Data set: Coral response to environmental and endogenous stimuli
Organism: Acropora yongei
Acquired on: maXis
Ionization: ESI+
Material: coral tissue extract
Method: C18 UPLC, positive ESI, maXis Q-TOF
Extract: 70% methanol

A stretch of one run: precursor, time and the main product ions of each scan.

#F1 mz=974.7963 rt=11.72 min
#          mz         Relative
1          90.9816    11
2          158.9614   28
3          226.9491   64
4          362.9276   46
5          363.9206   10
6          430.9144   100
7          498.9016   69
8          566.8888   72
9          566.9984   12
10         567.8925   14
11         606.9195   13
12         634.8759   21
13         635.8814   13
14         702.8619   37
15         719.8510   10
16         770.8618   10
17         779.0557   12
18         906.8280   25

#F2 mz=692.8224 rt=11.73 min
#          mz         Relative
1          158.9646   19
2          200.9559   28
3          216.9240   33
4          226.9529   100
5          276.9402   16
6          277.9279   17
7          284.9154   18
8          285.9342   23
9          294.9466   32
10         300.1220   17
11         352.9037   28
12         362.9220   34
13         368.8930   18
14         444.8275   17
15         447.9305   22
16         540.8733   24
17         542.8885   19
18         558.5523   18

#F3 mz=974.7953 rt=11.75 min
#          mz         Relative
1          226.9505   69
2          227.9492   12
3          294.9382   15
4          294.9662   13
5          339.1571   15
6          362.9301   33
7          430.9184   100
8          431.9112   32
9          459.2304   12
10         498.8976   37
11         502.8816   13
12         558.0637   12
13         566.8881   59
14         634.8867   38
15         702.8652   12
16         770.8618   17
17         770.8712   15
18         906.8472   13

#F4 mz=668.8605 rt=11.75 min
#          mz         Relative
1          158.9648   25
2          226.9505   100
3          259.9030   9
4          294.1840   9
5          294.9365   19
6          362.9254   35
7          363.9334   13
8          395.1018   11
9          430.9128   64
10         431.9236   12
11         437.1924   9
12         463.8736   10
13         498.8969   41
14         558.0637   9
15         566.9027   13
16         570.8486   10
17         635.8951   9
18         666.4549   11

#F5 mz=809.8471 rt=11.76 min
#          mz         Relative
1          150.1277   100
2          151.1311   35
3          158.9636   30
4          200.9492   21
5          226.9505   62
6          255.1064   13
7          265.9609   32
8          333.9493   12
9          336.9274   23
10         362.9217   17
11         401.9423   35
12         404.8889   23
13         404.9196   26
14         430.9165   19
15         466.2083   14
16         469.9293   22
17         472.9062   37
18         577.3335   13

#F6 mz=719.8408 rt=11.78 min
#          mz         Relative
1          158.9641   60
2          166.0941   31
3          200.9531   32
4          226.9495   100
5          228.9625   22
6          242.9217   56
7          243.9450   31
8          265.9573   33
9          268.9374   22
10         294.9429   26
11         310.9200   35
12         318.1399   23
13         336.9228   57
14         357.2287   24
15         378.9030   58
16         404.9183   25
17         430.9138   29
18         521.4037   24

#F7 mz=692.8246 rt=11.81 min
#          mz         Relative
1          158.9645   25
2          200.9485   18
3          226.9495   100
4          265.9608   14
5          284.9098   25
6          327.1760   15
7          336.9265   19
8          341.1597   15
9          352.9015   28
10         353.9110   18
11         362.9283   23
12         410.8557   20
13         421.9093   18
14         422.8818   23
15         430.9067   14
16         638.8467   21
17         638.8919   15
18         686.4152   16

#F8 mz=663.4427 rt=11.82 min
#          mz         Relative
1          216.9281   16
2          226.9526   63
3          257.9740   13
4          261.1867   15
5          265.9585   14
6          293.1527   18
7          327.0823   17
8          364.9157   14
9          495.2710   81
10         496.2660   28
11         551.3257   60
12         552.3264   66
13         553.3279   25
14         607.3877   100
15         607.7952   14
16         608.3961   31
17         610.4081   14
18         663.4384   18

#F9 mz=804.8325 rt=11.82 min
#          mz         Relative
1          158.9664   13
2          226.9491   100
3          227.9514   14
4          273.1403   13
5          362.9237   21
6          420.8593   13
7          430.9117   43
8          461.8848   13
9          498.8996   15
10         529.8936   14
11         566.8963   23
12         634.8760   23
13         635.8771   17
14         637.8560   15
15         702.8770   23
16         740.8608   15
17         770.8652   20
18         787.8763   13

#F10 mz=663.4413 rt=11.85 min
#          mz         Relative
1          226.9478   52
2          265.9559   15
3          294.9371   16
4          362.9222   34
5          366.9045   16
6          413.9694   17
7          440.1976   17
8          472.8957   25
9          495.2691   84
10         496.2738   24
11         497.2795   17
12         551.3260   100
13         552.3365   43
14         553.3441   23
15         572.9711   20
16         598.8913   16
17         607.4034   40
18         608.3985   58

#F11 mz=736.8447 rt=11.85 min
#          mz         Relative
1          158.9642   24
2          226.9501   100
3          228.9509   23
4          241.1451   11
5          265.9664   11
6          296.9348   15
7          362.9276   26
8          393.9277   12
9          394.8951   13
10         425.0112   11
11         430.9164   39
12         462.8621   11
13         493.2570   14
14         498.9005   29
15         566.8919   28
16         634.8716   15
17         702.8362   22
18         702.8780   15

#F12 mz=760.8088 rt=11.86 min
#          mz         Relative
1          158.9648   29
2          216.9281   22
3          218.9184   35
4          226.9536   100
5          242.9223   21
6          268.9640   17
7          284.9123   16
8          294.9374   27
9          311.9378   17
10         336.9225   22
11         352.8976   48
12         362.9254   24
13         393.2881   18
14         420.9203   24
15         430.9128   45
16         431.9111   17
17         452.8470   19
18         534.3673   20

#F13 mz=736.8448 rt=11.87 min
#          mz         Relative
1          158.9628   27
2          197.9731   16
3          226.9522   100
4          242.9347   17
5          265.9600   16
6          362.9303   60
7          377.2421   19
8          404.9169   26
9          425.2820   17
10         430.9142   79
11         452.8936   18
12         498.9028   33
13         499.8861   16
14         534.1741   16
15         566.8950   24
16         598.8572   20
17         667.0920   17
18         702.8542   37

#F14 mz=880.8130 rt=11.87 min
#          mz         Relative
1          158.9625   19
2          216.9205   12
3          217.1053   100
4          218.1049   12
5          226.9511   45
6          265.9632   14
7          281.9505   12
8          294.9388   26
9          430.9044   24
10         474.9069   11
11         498.9154   15
12         525.1605   13
13         537.9100   12
14         540.8829   14
15         566.8942   27
16         608.8812   38
17         702.8530   13
18         719.8622   14

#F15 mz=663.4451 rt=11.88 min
#          mz         Relative
1          158.9663   34
2          200.9508   20
3          216.9197   30
4          226.9504   100
5          265.9624   20
6          268.9445   27
7          362.9253   18
8          369.1991   18
9          422.8804   31
10         423.8837   18
11         439.2086   19
12         498.8996   29
13         533.4477   21
14         552.3389   20
15         594.4821   20
16         607.3906   31
17         608.3889   29
18         609.4091   18

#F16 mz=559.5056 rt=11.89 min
#          mz         Relative
1          123.0454   14
2          132.9892   15
3          158.9629   33
4          165.1288   14
5          200.9539   24
6          202.9943   13
7          216.9200   36
8          218.9216   23
9          226.9516   100
10         227.9541   16
11         228.9526   19
12         230.0723   13
13         230.9294   19
14         294.9317   14
15         366.9157   14
16         437.4085   16
17         491.1815   17
18         536.3563   14

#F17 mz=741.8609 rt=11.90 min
#          mz         Relative
1          158.9650   22
2          197.9684   21
3          200.9532   13
4          226.9499   100
5          228.9658   13
6          259.1398   15
7          265.9627   42
8          294.9323   13
9          300.0015   12
10         336.9239   21
11         353.0999   15
12         401.9316   33
13         404.9113   28
14         408.3519   12
15         472.9005   12
16         473.9314   14
17         536.9695   12
18         739.4669   15

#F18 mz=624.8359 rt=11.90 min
#          mz         Relative
1          158.9622   47
2          200.9534   36
3          216.9192   42
4          226.9506   100
5          255.1284   16
6          284.9088   15
7          285.1078   14
8          287.7982   14
9          294.9369   13
10         355.1709   14
11         362.9287   14
12         404.9207   14
13         422.0907   15
14         473.9487   15
15         548.9008   14
16         559.5170   14
17         560.5208   17
18         622.4191   14

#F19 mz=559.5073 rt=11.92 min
#          mz         Relative
1          148.9802   4
2          158.9668   7
3          162.9393   3
4          200.9578   7
5          201.9606   5
6          216.9238   11
7          217.9386   3
8          218.9122   4
9          226.9508   16
10         230.9273   3
11         298.9062   3
12         343.8863   3
13         347.2269   3
14         359.1386   5
15         362.9352   4
16         366.9117   3
17         556.4141   3
18         559.5155   100

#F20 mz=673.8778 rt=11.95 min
#          mz         Relative
1          129.9873   39
2          157.1039   18
3          158.9619   31
4          174.9421   16
5          200.9517   92
6          201.9547   17
7          226.9497   100
8          243.9465   17
9          265.9615   55
10         333.9424   23
11         336.9305   40
12         336.9682   19
13         337.9370   18
14         404.9057   26
15         430.9158   20
16         433.2887   16
17         437.1873   16
18         447.9138   16

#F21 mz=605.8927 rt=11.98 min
#          mz         Relative
1          129.9881   17
2          132.9889   16
3          141.0056   15
4          144.9821   15
5          158.9625   27
6          200.9524   88
7          226.9500   100
8          228.9562   17
9          244.9263   19
10         265.9617   30
11         267.9687   18
12         323.1750   16
13         336.9276   27
14         362.9325   24
15         370.8940   16
16         375.9665   22
17         401.9577   17
18         469.3317   17

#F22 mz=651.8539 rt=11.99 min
#          mz         Relative
1          158.9660   31
2          174.9443   15
3          226.9509   100
4          226.9878   14
5          227.9583   14
6          242.9204   24
7          243.9380   29
8          259.0940   14
9          265.9574   19
10         282.1766   14
11         294.9262   18
12         310.9202   18
13         311.0058   15
14         311.9295   15
15         314.1619   14
16         362.9218   23
17         472.9684   13
18         531.3424   15

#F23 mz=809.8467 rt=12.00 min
#          mz         Relative
1          130.9859   26
2          150.1270   75
3          158.9661   42
4          226.9505   100
5          227.9573   22
6          242.9213   34
7          265.9587   32
8          294.9376   32
9          336.9210   34
10         362.9233   36
11         401.9389   44
12         404.9075   36
13         443.2450   28
14         472.9019   26
15         483.9468   22
16         498.9025   29
17         502.8929   22
18         770.8759   25

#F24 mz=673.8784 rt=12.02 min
#          mz         Relative
1          129.9884   27
2          197.9786   23
3          198.9542   20
4          200.9524   42
5          226.9520   100
6          265.9595   73
7          266.9604   21
8          325.2148   17
9          336.9316   52
10         362.9224   18
11         362.9564   19
12         399.1905   18
13         404.9112   17
14         430.9156   20
15         447.8970   20
16         489.9034   20
17         607.5376   20
18         641.4221   20

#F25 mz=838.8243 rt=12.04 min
#          mz         Relative
1          124.1321   6
2          158.9629   12
3          173.0760   9
4          226.9519   100
5          227.8568   5
6          294.9435   11
7          362.9266   61
8          363.9322   6
9          430.9149   95
10         431.9147   9
11         445.1818   5
12         498.9064   44
13         499.9146   9
14         566.8839   18
15         634.8735   10
16         702.8774   9
17         703.8610   6
18         704.9174   6

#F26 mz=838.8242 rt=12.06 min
#          mz         Relative
1          158.9596   14
2          200.9580   6
3          226.9518   45
4          227.9565   6
5          294.9404   32
6          362.9277   67
7          363.9259   8
8          364.9333   5
9          430.9149   100
10         431.9190   15
11         498.9043   31
12         499.9042   7
13         500.9076   7
14         566.8846   15
15         567.8978   7
16         568.9006   5
17         634.8610   9
18         702.8622   8

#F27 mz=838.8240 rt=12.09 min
#          mz         Relative
1          158.9630   10
2          226.9515   77
3          227.9585   8
4          228.9550   5
5          294.9369   7
6          308.9424   5
7          362.9258   94
8          363.9261   7
9          430.9142   100
10         431.9202   8
11         498.0273   5
12         498.9041   23
13         499.9062   5
14         500.9027   5
15         566.8859   11
16         567.8869   5
17         634.8712   6
18         635.8631   6

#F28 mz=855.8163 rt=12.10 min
#          mz         Relative
1          133.9937   17
2          197.1054   17
3          226.9498   100
4          243.9389   15
5          265.9586   18
6          362.9275   61
7          424.9238   15
8          430.9081   32
9          446.8962   30
10         447.9154   16
11         498.8970   14
12         514.9108   20
13         515.8967   21
14         559.8970   13
15         567.8788   15
16         584.8732   15
17         605.8911   18
18         770.8602   15

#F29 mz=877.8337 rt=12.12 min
#          mz         Relative
1          158.9635   23
2          200.9563   18
3          226.9508   100
4          227.9577   20
5          291.0813   19
6          294.9359   30
7          336.9222   31
8          362.9250   68
9          401.9454   62
10         402.9353   27
11         430.9159   47
12         446.8849   19
13         472.9008   60
14         498.9241   19
15         540.8813   31
16         566.8825   23
17         608.8768   23
18         801.6835   20

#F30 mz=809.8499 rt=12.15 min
#          mz         Relative
1          135.0993   15
2          150.1291   65
3          158.9645   15
4          200.9491   16
5          226.9523   100
6          265.9642   30
7          300.8767   17
8          302.9757   16
9          310.9112   20
10         336.9220   29
11         362.9277   25
12         401.9353   36
13         404.9195   39
14         422.8748   16
15         430.9190   32
16         469.9255   18
17         472.8997   45
18         643.8365   17

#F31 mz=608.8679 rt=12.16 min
#          mz         Relative
1          129.9857   24
2          135.0018   22
3          158.9592   18
4          198.9619   18
5          200.9519   100
6          202.9551   12
7          226.9504   56
8          242.9248   11
9          244.9416   12
10         265.9636   20
11         266.9561   13
12         270.9694   15
13         336.9272   24
14         347.1850   11
15         357.0624   13
16         362.9266   12
17         410.8315   11
18         473.9123   11

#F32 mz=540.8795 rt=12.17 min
#          mz         Relative
1          129.9889   30
2          132.9819   13
3          135.0021   15
4          158.9623   27
5          159.9701   16
6          197.9734   27
7          198.9422   12
8          200.9512   100
9          201.9542   14
10         226.9498   38
11         239.9650   15
12         243.9476   15
13         265.9600   13
14         267.0602   17
15         282.2835   12
16         283.2770   15
17         341.1707   13
18         424.3122   12

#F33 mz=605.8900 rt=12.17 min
#          mz         Relative
1          129.9875   14
2          130.9882   12
3          158.9608   26
4          162.9413   12
5          197.9737   18
6          198.9563   13
7          200.9500   100
8          226.9526   64
9          230.0594   12
10         255.0893   13
11         265.9602   72
12         310.9180   15
13         336.9200   29
14         377.0163   15
15         434.8840   12
16         471.3466   12
17         497.0412   13
18         603.4318   12

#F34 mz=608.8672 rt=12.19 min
#          mz         Relative
1          200.9512   100
2          226.9502   34
3          232.0624   14
4          266.9669   13
5          270.9854   15
6          271.9810   14
7          311.9299   16
8          336.9247   94
9          362.9229   19
10         375.9511   16
11         401.8301   17
12         404.9073   67
13         405.9185   13
14         430.9093   17
15         472.8738   15
16         472.9041   22
17         474.9316   14
18         584.9310   16

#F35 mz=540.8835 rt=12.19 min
#          mz         Relative
1          129.9824   11
2          132.9821   11
3          135.0038   10
4          158.9636   30
5          197.9782   17
6          200.9523   100
7          201.9602   10
8          202.9938   11
9          226.9521   16
10         233.0730   13
11         265.9522   11
12         266.9630   13
13         268.9633   11
14         282.2806   13
15         283.2746   14
16         287.2003   14
17         323.1644   11
18         539.3420   13

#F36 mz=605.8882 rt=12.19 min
#          mz         Relative
1          129.8929   18
2          129.9863   39
3          158.9649   14
4          200.9517   100
5          201.9518   16
6          226.9490   42
7          242.9231   14
8          265.9623   31
9          268.7382   15
10         302.2248   14
11         307.9393   15
12         336.9268   32
13         338.1160   16
14         341.2741   16
15         521.3033   14
16         568.3913   18
17         577.0211   15
18         587.3883   20

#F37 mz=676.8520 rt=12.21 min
#          mz         Relative
1          178.0700   20
2          200.9531   35
3          226.9495   77
4          227.9490   20
5          265.9632   46
6          336.9261   100
7          362.9231   23
8          401.9441   41
9          402.9487   21
10         404.9124   71
11         405.9079   20
12         430.9097   25
13         470.9378   20
14         472.8789   23
15         472.9071   49
16         474.9108   18
17         540.8766   23
18         608.8771   25

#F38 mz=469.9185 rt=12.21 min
#          mz         Relative
1          106.9510   17
2          129.9886   100
3          158.9632   15
4          197.9780   16
5          198.9726   15
6          200.0673   13
7          200.9534   44
8          218.0444   13
9          221.9733   24
10         226.9541   24
11         243.9530   15
12         250.0991   12
13         261.1394   13
14         265.9662   14
15         296.1223   10
16         313.1760   21
17         350.9788   17
18         406.2311   10

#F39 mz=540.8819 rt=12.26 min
#          mz         Relative
1          129.9861   21
2          130.9861   18
3          135.0034   18
4          158.9623   17
5          159.9652   15
6          200.9530   100
7          201.9589   17
8          202.9569   19
9          226.9508   31
10         239.9684   14
11         265.9712   18
12         268.9403   18
13         282.2738   15
14         293.1327   17
15         299.1533   14
16         464.2579   18
17         483.2513   20
18         539.3596   15

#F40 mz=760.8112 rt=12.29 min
#          mz         Relative
1          158.9641   16
2          200.9498   14
3          216.9244   30
4          226.9494   100
5          283.9344   14
6          294.9392   18
7          336.9193   24
8          383.1621   18
9          393.2943   26
10         404.9160   14
11         420.8854   19
12         421.8925   19
13         430.9090   17
14         447.8995   14
15         472.9191   14
16         473.1241   17
17         498.9172   19
18         692.8067   15

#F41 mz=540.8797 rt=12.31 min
#          mz         Relative
1          106.9484   10
2          129.9875   15
3          134.9996   14
4          152.0263   16
5          158.9625   29
6          173.0800   18
7          197.9684   14
8          198.9812   14
9          200.9500   100
10         226.9496   31
11         227.9538   14
12         243.9392   17
13         262.1005   18
14         267.0762   11
15         277.1937   12
16         308.8994   12
17         326.1610   11
18         448.9521   15

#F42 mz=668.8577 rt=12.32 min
#          mz         Relative
1          158.9634   25
2          226.9506   100
3          227.9537   16
4          294.9431   16
5          299.0633   11
6          309.1377   11
7          362.9227   41
8          363.9265   11
9          363.9438   10
10         364.9269   12
11         400.0201   12
12         430.9126   32
13         497.8753   12
14         498.8983   24
15         566.8937   44
16         634.8903   12
17         636.8940   10
18         666.5234   12

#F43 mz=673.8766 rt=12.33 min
#          mz         Relative
1          118.0112   17
2          129.9901   24
3          158.9645   34
4          200.9505   77
5          226.9500   88
6          242.9257   19
7          265.9599   58
8          310.9055   18
9          336.9257   100
10         337.0914   21
11         362.9220   29
12         379.9171   29
13         393.2883   19
14         401.9353   21
15         430.9108   40
16         498.8971   21
17         515.8728   20
18         608.8747   18

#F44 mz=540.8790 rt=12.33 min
#          mz         Relative
1          90.9771    13
2          129.9868   13
3          132.9932   11
4          135.0052   20
5          158.9626   32
6          181.0802   11
7          197.9764   12
8          200.9519   100
9          221.9724   14
10         226.1249   15
11         226.9531   11
12         227.9541   10
13         243.9426   11
14         265.9650   9
15         266.9755   12
16         283.2873   11
17         336.9197   14
18         383.8945   9

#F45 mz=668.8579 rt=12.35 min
#          mz         Relative
1          123.9388   11
2          147.0241   13
3          158.9634   40
4          218.1268   13
5          226.9513   100
6          227.9592   12
7          261.2200   12
8          270.9815   14
9          273.1447   11
10         309.2126   13
11         362.9264   30
12         430.9143   23
13         462.8838   14
14         498.9017   43
15         566.8880   27
16         631.3812   12
17         634.8740   33
18         665.5096   13

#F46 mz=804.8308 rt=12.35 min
#          mz         Relative
1          158.9613   16
2          175.1319   13
3          226.9521   100
4          227.9625   18
5          294.9368   23
6          333.9507   14
7          362.2646   14
8          362.9291   18
9          399.1389   14
10         430.9118   52
11         431.9110   13
12         498.9062   37
13         528.9021   12
14         568.9052   13
15         598.8425   12
16         601.2946   12
17         634.8781   19
18         702.8653   29

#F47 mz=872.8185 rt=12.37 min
#          mz         Relative
1          120.9858   16
2          158.9635   15
3          226.9516   100
4          265.9748   17
5          362.9295   28
6          378.9001   17
7          430.9163   44
8          498.8996   25
9          532.1575   17
10         542.8246   16
11         570.2359   17
12         598.8421   15
13         601.2076   16
14         634.8792   26
15         702.8750   19
16         738.8297   17
17         838.8171   18
18         839.8571   19

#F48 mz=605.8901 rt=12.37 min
#          mz         Relative
1          158.9646   36
2          197.9743   36
3          198.0517   16
4          200.9541   100
5          226.9501   23
6          229.0084   14
7          232.0572   15
8          265.9647   42
9          266.9688   14
10         310.9337   16
11         336.9276   27
12         362.9329   27
13         365.1877   28
14         401.9315   15
15         434.3636   13
16         443.3647   15
17         499.9098   17
18         603.4078   15

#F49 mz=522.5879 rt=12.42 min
#          mz         Relative
1          135.0090   7
2          158.9625   7
3          158.9974   6
4          200.9543   8
5          226.9491   7
6          234.9875   8
7          249.1486   8
8          251.0622   8
9          270.9770   9
10         271.0524   7
11         295.1528   9
12         311.1846   7
13         336.9161   7
14         372.1745   10
15         385.1395   7
16         461.2433   7
17         518.5931   7
18         522.5940   100

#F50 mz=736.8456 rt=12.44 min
#          mz         Relative
1          158.9650   11
2          207.1346   11
3          214.1181   12
4          226.9502   100
5          265.9657   10
6          294.9412   13
7          381.2794   10
8          421.8935   10
9          430.9106   32
10         431.9106   10
11         464.8886   13
12         472.8867   14
13         474.9316   12
14         530.8798   10
15         566.8951   30
16         567.8819   15
17         634.8608   13
18         702.8624   15

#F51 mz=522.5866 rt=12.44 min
#          mz         Relative
1          158.9625   49
2          200.9488   100
3          226.9491   93
4          239.0814   66
5          265.9559   54
6          270.3096   69
7          283.9180   51
8          295.0918   71
9          309.1593   68
10         320.9643   50
11         322.2455   66
12         336.9204   70
13         409.1396   54
14         434.8888   50
15         450.0760   70
16         479.0128   67
17         519.3458   50
18         519.9999   66

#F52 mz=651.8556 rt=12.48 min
#          mz         Relative
1          158.9655   46
2          175.0400   17
3          175.9522   15
4          176.9303   14
5          200.9525   16
6          226.9520   100
7          242.9290   21
8          265.9634   29
9          266.9673   17
10         294.9562   18
11         310.0394   16
12         311.9381   17
13         352.9060   15
14         362.9204   16
15         363.9223   15
16         366.0591   14
17         469.9193   16
18         517.3505   14

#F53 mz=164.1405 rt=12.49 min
#          mz         Relative
1          54.0200    6
2          107.0725   14
3          118.0636   9
4          120.0809   11
5          121.0919   16
6          131.0707   9
7          134.0964   100
8          135.1044   66
9          136.1079   16
10         136.1613   7
11         137.1080   5
12         146.0956   16
13         148.1101   28
14         149.0896   10
15         149.1193   40
16         150.1217   9
17         162.1224   8
18         164.1415   22

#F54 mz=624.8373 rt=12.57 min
#          mz         Relative
1          147.0360   14
2          158.9653   32
3          197.9616   10
4          200.9520   52
5          207.9520   10
6          216.9236   48
7          218.9173   22
8          226.9510   100
9          227.9526   13
10         228.9536   10
11         298.9208   11
12         308.9953   12
13         336.9237   10
14         349.0240   10
15         353.0360   10
16         357.2811   10
17         401.1448   18
18         604.9203   19

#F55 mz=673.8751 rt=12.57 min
#          mz         Relative
1          67.0130    16
2          158.9644   29
3          197.9786   15
4          199.9799   15
5          200.9514   79
6          226.9511   100
7          247.0961   15
8          265.9624   76
9          268.9407   16
10         305.2426   14
11         333.9503   15
12         336.9264   41
13         362.9176   27
14         401.9341   15
15         404.9069   17
16         409.3173   16
17         518.8441   14
18         670.9517   14

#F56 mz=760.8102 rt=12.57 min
#          mz         Relative
1          158.9619   28
2          226.9514   100
3          228.9566   17
4          270.9714   15
5          284.8984   25
6          286.9107   18
7          294.9389   23
8          336.9223   17
9          352.8990   24
10         362.9270   41
11         362.9321   36
12         404.9684   18
13         420.8929   27
14         430.9123   54
15         515.8882   15
16         537.9148   15
17         540.8937   32
18         610.8821   15

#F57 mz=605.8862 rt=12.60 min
#          mz         Relative
1          129.9889   20
2          133.0166   9
3          158.9629   23
4          174.9421   12
5          200.9508   100
6          216.9231   9
7          226.9506   79
8          227.9443   9
9          255.1218   10
10         265.9634   60
11         268.9422   12
12         295.0716   9
13         297.9949   11
14         298.9163   9
15         326.8925   10
16         336.9265   21
17         603.4087   10
18         603.4429   13

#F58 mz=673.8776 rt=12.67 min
#          mz         Relative
1          129.9902   14
2          158.9644   55
3          197.9782   14
4          200.9492   47
5          221.9819   15
6          226.9496   100
7          227.9558   24
8          243.9509   20
9          259.9184   16
10         265.9589   59
11         266.9666   22
12         332.9180   30
13         362.9258   14
14         403.9355   16
15         404.9179   23
16         406.3028   21
17         430.9204   32
18         475.4351   13

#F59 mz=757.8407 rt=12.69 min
#          mz         Relative
1          158.9599   30
2          226.9518   100
3          227.9500   39
4          265.9559   18
5          281.9433   18
6          294.9381   23
7          333.9466   18
8          352.9002   18
9          362.9286   28
10         420.8802   24
11         472.9023   46
12         486.9471   32
13         488.8631   31
14         490.8679   18
15         537.8962   18
16         540.9072   32
17         556.8785   19
18         702.8729   29

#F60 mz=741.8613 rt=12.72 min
#          mz         Relative
1          158.9691   46
2          174.9526   19
3          200.9551   45
4          226.9503   100
5          227.9578   23
6          242.9218   21
7          265.9628   84
8          266.9568   18
9          294.9265   28
10         336.9251   63
11         362.9257   25
12         381.2953   21
13         404.9251   35
14         430.9063   31
15         498.8987   23
16         499.9082   19
17         537.0195   18
18         708.8081   18

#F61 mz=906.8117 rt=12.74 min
#          mz         Relative
1          158.9629   29
2          216.9231   10
3          226.9518   61
4          226.9973   8
5          265.9646   6
6          294.9414   13
7          362.9256   59
8          430.9144   100
9          431.9214   10
10         498.9016   43
11         499.8973   10
12         540.9190   8
13         566.8876   27
14         567.8843   9
15         634.8751   22
16         635.9090   8
17         702.8634   8
18         770.8437   20

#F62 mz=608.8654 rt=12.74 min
#          mz         Relative
1          140.9633   12
2          158.9631   28
3          162.9392   12
4          195.1074   13
5          200.9521   100
6          201.0225   11
7          201.9509   13
8          202.9543   13
9          226.9504   57
10         250.9620   12
11         265.9617   19
12         266.9617   11
13         268.9549   11
14         280.9384   14
15         363.9365   10
16         379.1766   11
17         381.2993   10
18         405.1205   10

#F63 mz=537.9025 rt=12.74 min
#          mz         Relative
1          106.9510   17
2          129.9872   80
3          158.9634   99
4          197.9767   63
5          200.8984   22
6          200.9512   100
7          221.9702   18
8          225.0645   23
9          226.9541   56
10         265.9618   79
11         298.9197   32
12         300.9221   28
13         338.1823   25
14         443.3969   18
15         497.2732   18
16         531.1372   18
17         535.3284   48
18         536.3142   30

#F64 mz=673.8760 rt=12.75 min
#          mz         Relative
1          200.9550   45
2          200.9859   17
3          211.2046   15
4          226.9506   100
5          265.9643   58
6          266.0049   15
7          268.9506   28
8          326.9033   18
9          333.9502   17
10         336.9225   44
11         336.9537   17
12         362.9196   26
13         379.9055   16
14         404.9102   19
15         405.9220   15
16         437.9284   16
17         620.8979   20
18         631.0554   19

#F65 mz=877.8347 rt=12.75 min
#          mz         Relative
1          158.9652   20
2          226.9520   100
3          265.9564   40
4          270.9844   19
5          336.9256   31
6          362.9239   95
7          363.9327   18
8          401.9346   31
9          404.9238   29
10         430.9099   44
11         467.1145   19
12         469.9267   43
13         472.9049   26
14         498.8941   25
15         540.9329   21
16         541.8665   20
17         566.8882   31
18         718.8452   18

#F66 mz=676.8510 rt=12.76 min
#          mz         Relative
1          200.9510   24
2          226.9530   100
3          227.0005   18
4          242.9221   17
5          265.9620   42
6          270.9762   17
7          294.9354   17
8          310.9085   15
9          336.9269   89
10         337.9350   15
11         338.9698   23
12         401.9411   25
13         403.9320   15
14         404.9220   54
15         405.9086   16
16         430.9278   29
17         472.9001   19
18         566.9177   18

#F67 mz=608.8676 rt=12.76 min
#          mz         Relative
1          90.9756    20
2          129.9889   17
3          200.9523   64
4          226.9510   69
5          265.9610   66
6          266.9625   27
7          268.9313   18
8          270.9745   30
9          294.9334   24
10         336.9264   100
11         338.9412   17
12         339.0358   20
13         362.9242   26
14         378.9909   17
15         402.9396   29
16         404.9128   65
17         456.0624   17
18         472.9034   24

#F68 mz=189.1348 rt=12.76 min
#          mz         Relative
1          105.0721   11
2          107.0746   11
3          108.0818   12
4          118.9692   9
5          120.0766   11
6          133.0764   12
7          134.0983   100
8          134.1553   6
9          135.1098   8
10         146.0927   9
11         148.1124   11
12         149.1198   46
13         149.9169   8
14         150.1225   15
15         159.1009   12
16         160.1116   11

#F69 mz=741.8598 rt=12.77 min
#          mz         Relative
1          81.9826    18
2          158.9667   18
3          200.9533   44
4          226.9511   100
5          242.9251   29
6          265.9620   58
7          294.9381   18
8          334.9186   19
9          336.9232   62
10         361.2802   19
11         362.9305   46
12         401.9309   40
13         404.9212   32
14         430.9088   19
15         447.9153   21
16         469.9373   21
17         537.1491   19
18         617.3380   19

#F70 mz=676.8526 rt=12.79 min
#          mz         Relative
1          200.9502   43
2          201.9596   18
3          226.9530   53
4          265.9660   35
5          266.9678   16
6          289.1512   18
7          294.9371   23
8          336.9285   100
9          362.9341   39
10         363.9343   19
11         401.9409   33
12         404.9152   57
13         406.9188   18
14         469.9258   16
15         470.9482   17
16         472.9079   21
17         473.8889   22
18         540.8987   21

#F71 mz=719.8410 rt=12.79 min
#          mz         Relative
1          122.9288   10
2          158.9634   24
3          173.0999   10
4          226.9515   100
5          243.9388   33
6          310.9219   9
7          311.0057   9
8          336.9173   11
9          353.9130   9
10         362.9267   38
11         378.9170   9
12         379.9185   16
13         405.9263   9
14         430.9171   15
15         447.9025   15
16         469.9350   16
17         472.9131   16
18         498.8945   9

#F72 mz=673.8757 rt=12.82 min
#          mz         Relative
1          90.9815    21
2          158.9657   23
3          197.9760   29
4          200.9531   67
5          226.9508   100
6          241.8629   19
7          265.9593   83
8          294.9357   15
9          312.1736   16
10         335.0103   22
11         336.9240   38
12         336.9692   17
13         362.9246   20
14         375.9288   18
15         404.1008   18
16         404.9160   25
17         439.2049   17
18         472.8961   17

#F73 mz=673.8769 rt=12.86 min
#          mz         Relative
1          129.9846   26
2          160.9735   15
3          178.0668   18
4          185.0195   15
5          200.9523   61
6          226.9497   100
7          265.9623   45
8          333.9422   23
9          336.9241   34
10         338.1888   17
11         362.9249   32
12         401.9174   15
13         413.2513   16
14         498.8887   25
15         540.8947   19
16         556.8397   15
17         579.2885   16
18         583.8911   14

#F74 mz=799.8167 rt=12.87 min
#          mz         Relative
1          136.1144   14
2          158.9634   11
3          200.9431   13
4          226.9510   100
5          242.9240   14
6          265.9613   14
7          298.9190   12
8          336.9346   13
9          354.8997   12
10         362.9273   33
11         394.9103   12
12         430.9157   21
13         474.9215   12
14         493.2152   12
15         499.9072   13
16         620.9460   14
17         695.8693   13
18         705.5255   13
